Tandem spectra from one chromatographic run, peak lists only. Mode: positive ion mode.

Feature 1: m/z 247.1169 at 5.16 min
-----
158.0492,0.107
173.0743,0.742
174.0778,0.099
189.0708,0.158
201.0719,0.909
202.0764,0.136
216.0965,1.000
217.0679,0.254
217.1001,0.141
232.0921,0.130
-----

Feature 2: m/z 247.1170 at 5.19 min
-----
158.0497,0.168
173.0745,0.846
189.0710,0.438
201.0717,1.000
202.0774,0.184
203.0874,0.583
205.0676,0.170
216.0964,0.889
217.0678,0.247
217.1007,0.173
-----

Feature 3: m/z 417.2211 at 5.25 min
-----
105.0407,0.113
181.0284,0.175
214.1411,0.146
218.1124,0.172
221.0989,0.129
249.1327,0.142
396.3199,0.256
397.3210,0.124
414.3298,1.000
415.3328,0.420
-----

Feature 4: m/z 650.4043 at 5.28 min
-----
156.1153,0.070
198.1297,0.297
216.1416,1.000
217.1448,0.134
317.1981,0.108
337.2638,0.232
338.2668,0.055
351.2411,0.062
353.1995,0.235
650.4048,0.072
-----

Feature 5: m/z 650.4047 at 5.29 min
-----
156.1151,0.080
198.1296,0.339
216.1416,1.000
217.1449,0.138
317.1979,0.102
319.2138,0.140
337.2634,0.219
351.2407,0.125
353.1991,0.315
354.2029,0.070
-----

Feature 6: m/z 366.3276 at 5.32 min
-----
81.0376,0.078
95.0558,0.126
107.0555,0.049
109.0739,0.087
119.0576,0.048
121.0751,0.056
191.1599,0.066
307.2511,1.000
308.2542,0.258
366.3277,0.195
-----

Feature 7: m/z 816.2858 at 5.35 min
-----
91.0240,0.077
291.0522,0.144
309.0641,1.000
310.0678,0.195
319.2125,0.179
337.2628,0.125
399.1160,0.210
521.2841,0.231
523.3005,0.239
525.3157,0.123
-----

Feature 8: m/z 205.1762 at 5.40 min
-----
77.0046,0.136
79.0212,0.372
81.0374,0.204
91.0233,0.623
93.0390,0.917
105.0409,0.473
107.0567,0.778
119.0571,0.175
121.0745,1.000
149.1087,0.146
-----

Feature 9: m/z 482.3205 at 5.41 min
-----
107.0566,0.248
123.0906,0.263
149.0723,0.239
187.0907,0.789
189.1172,0.407
204.0465,0.282
315.1835,0.444
338.2640,0.245
341.2948,1.000
342.2978,0.242
-----

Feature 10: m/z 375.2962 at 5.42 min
-----
157.0773,0.291
195.0971,0.221
209.1140,0.296
223.1300,0.223
235.1320,0.477
236.1370,0.156
249.1481,0.719
250.1554,0.724
251.1629,0.392
375.2959,1.000
-----

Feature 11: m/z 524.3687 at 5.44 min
-----
86.0650,0.048
104.0779,0.269
124.9731,0.061
184.0527,1.000
185.0561,0.072
341.2951,0.039
506.3573,0.039
524.3676,0.130
-----

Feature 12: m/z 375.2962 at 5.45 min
-----
157.0773,1.000
173.1096,0.493
191.1590,0.604
195.0962,0.456
209.1128,0.403
235.1321,0.795
249.1489,0.878
250.1550,0.747
251.1617,0.489
375.2950,0.778
-----

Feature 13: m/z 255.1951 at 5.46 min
-----
117.0423,0.056
128.0356,0.100
129.0435,0.130
131.0594,0.785
132.0629,0.081
143.0608,0.448
173.1108,1.000
174.1141,0.140
185.1119,0.562
186.1151,0.071
-----

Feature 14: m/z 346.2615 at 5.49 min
-----
171.0587,0.080
187.0915,1.000
188.0950,0.148
199.0925,0.096
213.1089,0.133
227.1253,0.146
253.1793,0.057
269.1751,0.190
270.1786,0.035
329.2008,0.133
-----

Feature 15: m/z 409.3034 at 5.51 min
-----
145.0764,1.000
147.0927,0.624
157.0781,0.781
159.0941,0.661
183.0957,0.642
195.0973,0.766
197.1136,0.841
223.1304,0.673
391.2904,0.726
409.3048,0.785
-----

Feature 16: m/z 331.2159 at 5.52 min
-----
109.0727,0.166
149.0721,0.385
175.0903,0.341
187.0915,0.416
189.1073,0.199
201.1088,0.110
213.1093,0.117
271.1914,1.000
272.1951,0.175
331.2163,0.530
-----

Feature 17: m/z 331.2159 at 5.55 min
-----
121.0740,0.385
145.0768,0.171
149.0723,0.512
175.0900,0.374
187.0908,0.328
189.1069,0.220
253.1795,0.433
255.1957,0.177
271.1913,1.000
331.2153,0.475
-----

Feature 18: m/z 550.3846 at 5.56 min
-----
86.0657,0.041
104.0779,0.272
124.9731,0.050
184.0526,1.000
185.0564,0.067
191.1592,0.039
271.1992,0.049
273.2209,0.051
532.3730,0.061
550.3865,0.226
-----

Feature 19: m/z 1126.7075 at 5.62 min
-----
284.2093,0.437
496.2990,0.652
532.3308,0.336
595.3692,1.000
596.3736,0.374
714.4416,0.515
843.4886,0.505
1108.6975,0.566
1109.6985,0.338
1126.7067,0.805
-----

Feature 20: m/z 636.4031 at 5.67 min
-----
202.1400,0.285
220.1517,0.699
221.1555,0.104
300.1234,1.000
301.1267,0.156
329.2343,0.907
330.2379,0.183
333.2300,0.205
618.3907,0.051
636.4024,0.308
-----

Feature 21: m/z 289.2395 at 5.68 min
-----
81.0373,0.042
93.0387,0.059
95.0553,0.142
107.0567,0.095
109.0728,0.149
121.0737,0.153
135.0910,0.270
149.1084,0.171
191.1594,1.000
192.1629,0.125
-----

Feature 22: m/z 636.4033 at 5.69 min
-----
176.1220,0.049
202.1404,0.329
220.1521,0.750
221.1553,0.115
300.1239,1.000
301.1266,0.166
302.1390,0.193
329.2349,0.092
618.3925,0.050
636.4026,0.290
-----

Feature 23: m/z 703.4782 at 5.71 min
-----
147.0202,0.017
184.0521,0.009
335.2089,0.221
336.2129,0.043
391.2381,0.143
392.2407,0.037
563.3538,0.019
577.3708,0.013
701.4621,0.013
703.4778,1.000
-----

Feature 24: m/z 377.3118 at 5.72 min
-----
157.0779,0.714
195.0974,0.237
209.1133,0.288
221.0630,0.497
223.1294,0.236
235.1316,0.447
249.1481,0.776
250.1552,0.685
251.1626,0.545
375.2959,1.000
-----

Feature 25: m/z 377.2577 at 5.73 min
-----
157.0778,0.152
195.0964,0.121
206.0392,0.258
209.1135,0.149
221.0633,0.395
235.1312,0.214
249.1476,0.193
250.1547,0.225
375.2957,0.257
377.2571,1.000
-----

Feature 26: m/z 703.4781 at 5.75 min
-----
335.2087,0.014
391.2379,0.008
563.3542,0.023
564.3584,0.007
577.3698,0.017
578.3721,0.007
703.4780,1.000
-----

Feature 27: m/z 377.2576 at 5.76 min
-----
81.0386,0.146
95.0552,0.168
157.0776,0.193
206.0380,0.421
221.0633,0.982
235.1310,0.262
249.1489,0.252
250.1537,0.213
375.2953,0.374
377.2572,1.000
-----

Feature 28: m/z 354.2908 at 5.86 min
-----
79.0215,0.823
81.0372,1.000
95.0540,0.858
109.0729,0.883
147.0934,0.716
151.0872,0.656
161.1111,0.590
163.1256,0.782
191.1577,0.605
277.2022,1.000
-----

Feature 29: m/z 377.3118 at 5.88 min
-----
157.0778,1.000
159.0936,0.551
171.0948,0.115
183.0954,0.119
197.1124,0.130
211.1294,0.126
251.1633,0.179
252.1708,0.244
253.1785,0.156
377.3116,0.703
-----

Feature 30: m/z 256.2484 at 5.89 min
-----
74.0275,0.027
83.0536,0.027
88.0443,0.117
93.0387,0.030
95.0554,0.031
102.0618,0.119
107.0570,0.035
116.0793,0.053
130.0962,0.026
256.2483,1.000
-----

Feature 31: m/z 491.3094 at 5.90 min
-----
191.0843,0.063
321.1702,0.050
337.1674,0.303
338.1720,0.057
339.1823,0.129
355.1786,0.322
356.1815,0.075
357.1908,0.059
489.2936,1.000
491.3072,0.179
-----

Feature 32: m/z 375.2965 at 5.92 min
-----
157.0781,1.000
159.0941,0.492
197.1125,0.344
209.1135,0.359
211.1293,0.420
235.1329,0.490
249.1485,0.556
250.1541,0.492
251.1615,0.642
375.2985,0.640
-----

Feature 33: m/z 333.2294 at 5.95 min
-----
95.0549,0.083
145.0411,0.094
171.0593,0.173
203.0873,1.000
204.0915,0.107
215.0890,0.138
227.1252,0.085
229.1038,0.082
331.1794,0.261
333.2287,0.882
-----

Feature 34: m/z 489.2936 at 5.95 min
-----
135.0917,0.093
191.0838,0.152
321.1713,1.000
322.1742,0.229
337.1667,0.191
339.1826,0.532
353.1627,0.270
355.1772,0.076
404.3240,0.091
489.2938,0.450
-----

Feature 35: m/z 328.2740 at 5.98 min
-----
95.0549,0.123
107.0565,0.116
109.0725,0.119
137.0345,0.323
145.0400,0.125
171.0588,0.181
203.0876,1.000
215.0879,0.173
279.2177,0.114
285.1707,0.126
-----

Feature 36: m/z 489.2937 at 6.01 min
-----
321.1718,0.063
337.1668,0.184
339.1824,0.135
353.1624,1.000
354.1658,0.230
355.1755,0.082
471.3396,0.202
472.3465,0.070
487.3382,0.053
489.2931,0.920
-----

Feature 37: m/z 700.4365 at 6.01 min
-----
266.1756,0.204
284.1879,0.827
285.1913,0.196
301.2031,0.069
364.1580,1.000
365.1614,0.244
425.2976,0.055
682.4285,0.053
697.4602,0.093
700.4355,0.391
-----

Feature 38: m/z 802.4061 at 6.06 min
-----
95.0187,0.141
113.0316,0.688
135.0162,0.294
225.0943,0.064
247.0783,0.893
359.1373,1.000
360.1405,0.077
471.1946,0.503
583.2506,0.243
695.3060,0.152
-----

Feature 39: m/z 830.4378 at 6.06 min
-----
95.0188,0.234
113.0316,1.000
114.0352,0.079
184.0519,0.294
207.0824,0.102
225.0955,0.167
357.2324,0.081
379.2726,0.141
443.2346,0.131
830.4362,0.186
-----

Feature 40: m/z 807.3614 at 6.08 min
-----
135.0163,0.291
184.0532,0.209
247.0789,0.856
359.1369,1.000
360.1399,0.202
471.1928,0.501
472.1975,0.182
583.2498,0.248
695.3062,0.160
807.3610,0.627
-----

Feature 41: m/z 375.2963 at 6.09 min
-----
157.0781,0.481
159.0932,0.233
209.1142,0.228
211.1283,0.203
223.1293,0.221
235.1306,0.390
249.1468,0.507
250.1557,0.581
251.1628,0.306
375.2972,1.000
-----

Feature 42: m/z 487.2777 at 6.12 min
-----
135.0916,0.170
145.0035,0.147
177.0336,0.424
187.0908,0.232
209.0963,0.171
315.1840,0.185
321.1713,0.168
337.1671,1.000
338.1691,0.173
339.1817,0.214
-----

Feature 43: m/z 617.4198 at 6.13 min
-----
131.0594,0.226
145.0770,0.108
171.0947,0.217
173.1104,0.206
253.1798,0.223
259.1539,0.080
271.1915,0.102
299.1878,1.000
300.1912,0.226
317.1994,0.142
-----

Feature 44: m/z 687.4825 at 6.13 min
-----
147.0209,0.015
299.1882,0.009
335.2096,0.040
356.1878,0.015
357.1942,0.009
391.2383,0.014
547.3583,0.018
684.4515,0.010
685.4603,0.021
687.4822,1.000
-----

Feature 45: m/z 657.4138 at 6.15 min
-----
321.1720,0.643
337.1663,0.546
338.1705,0.154
339.1821,1.000
340.1866,0.271
355.1784,0.307
357.1928,0.192
654.3909,0.162
655.3973,0.450
657.4128,0.519
-----

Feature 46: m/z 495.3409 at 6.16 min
-----
323.1876,0.232
341.1982,0.624
342.2024,0.142
357.1961,0.133
359.2097,1.000
360.2128,0.249
361.1901,0.090
493.3242,0.175
493.4116,0.090
495.3369,0.220
-----

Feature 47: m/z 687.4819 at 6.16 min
-----
276.2191,0.108
317.1986,0.056
320.2840,0.058
335.2095,0.081
356.1891,0.239
668.6089,0.104
684.4580,0.075
685.4107,0.134
685.4661,0.224
687.4813,1.000
-----

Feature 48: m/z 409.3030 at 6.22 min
-----
173.0735,0.111
201.1080,0.224
227.1257,0.114
228.1329,0.168
267.1593,0.225
269.1389,0.146
284.1634,0.932
285.1691,0.319
365.2739,0.137
409.3032,1.000
-----

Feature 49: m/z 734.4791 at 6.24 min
-----
286.2403,0.122
300.2198,0.190
318.2318,0.521
319.2345,0.135
320.2462,0.082
398.2021,1.000
399.2059,0.216
400.2164,0.100
402.2332,0.098
734.4780,0.282
-----

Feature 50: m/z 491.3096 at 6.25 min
-----
321.1706,0.300
323.1864,0.400
337.1664,0.316
339.1837,0.317
341.1985,0.228
355.1786,0.877
356.1821,0.232
357.1944,0.298
489.3510,1.000
491.3096,0.386
-----

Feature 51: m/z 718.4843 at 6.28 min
-----
284.2237,0.091
286.2390,0.091
304.2517,0.566
305.2551,0.128
369.2314,0.099
382.2062,1.000
383.2098,0.253
384.2222,0.716
385.2260,0.159
718.4860,0.269
-----

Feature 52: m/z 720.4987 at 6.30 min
-----
284.2242,0.128
302.2359,0.443
303.2388,0.104
304.2515,0.441
382.2062,1.000
383.2098,0.231
384.2215,0.547
385.2253,0.128
718.4838,0.420
720.4986,0.300
-----

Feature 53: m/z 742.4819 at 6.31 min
-----
284.2241,1.000
285.2275,0.222
286.2397,0.283
302.2356,0.324
303.2391,0.070
304.2514,0.096
483.2440,0.304
484.2473,0.077
740.4650,0.260
742.4780,0.090
-----

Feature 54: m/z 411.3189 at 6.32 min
-----
145.0768,0.069
173.0744,1.000
174.0776,0.135
175.0901,0.225
191.0865,0.866
192.0902,0.122
213.1093,0.064
215.1245,0.064
393.3078,0.128
395.3227,0.105
-----

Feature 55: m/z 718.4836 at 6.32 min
-----
284.2242,0.158
302.2357,0.624
303.2387,0.151
304.2495,0.074
382.2061,1.000
383.2099,0.224
384.2205,0.100
386.2358,0.034
700.4719,0.040
718.4828,0.376
-----

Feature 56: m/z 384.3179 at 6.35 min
-----
81.0374,0.031
95.0539,0.043
103.0246,0.038
105.0409,1.000
106.0447,0.099
122.0693,0.223
133.0751,0.034
148.0515,0.090
204.1205,0.038
384.3178,0.101
-----

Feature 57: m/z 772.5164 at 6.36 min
-----
180.1176,0.100
184.0526,0.331
220.1522,0.085
317.2352,0.107
337.2635,0.202
531.4015,0.144
597.4884,1.000
598.4908,0.490
599.4942,0.106
613.4806,0.197
-----

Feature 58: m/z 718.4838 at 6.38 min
-----
284.2246,0.150
302.2351,0.768
303.2386,0.201
306.2681,0.089
382.2066,1.000
383.2099,0.271
384.2177,0.094
386.2368,0.116
715.4832,0.059
718.4833,0.534
-----

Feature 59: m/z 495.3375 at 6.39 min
-----
323.1871,0.257
324.1918,0.043
341.1989,0.157
342.2024,0.044
357.1940,0.352
358.1962,0.080
359.2095,1.000
360.2132,0.215
493.3253,0.121
493.3815,0.053
-----

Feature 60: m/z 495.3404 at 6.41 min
-----
323.1875,0.285
341.1967,0.177
355.2143,0.157
357.1937,0.705
358.1971,0.140
359.2098,1.000
360.2139,0.230
375.2039,0.126
493.3256,0.300
493.3810,0.208
-----

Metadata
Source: Asterophora lycoperdoides
Mass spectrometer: impact HD
Study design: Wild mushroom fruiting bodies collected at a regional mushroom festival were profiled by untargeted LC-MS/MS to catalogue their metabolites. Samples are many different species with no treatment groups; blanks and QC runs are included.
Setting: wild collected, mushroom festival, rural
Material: mushroom fruiting body tissue
Extract: methanol
Data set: Mount Pisgah Mushrooms 2019 Samples
Accession: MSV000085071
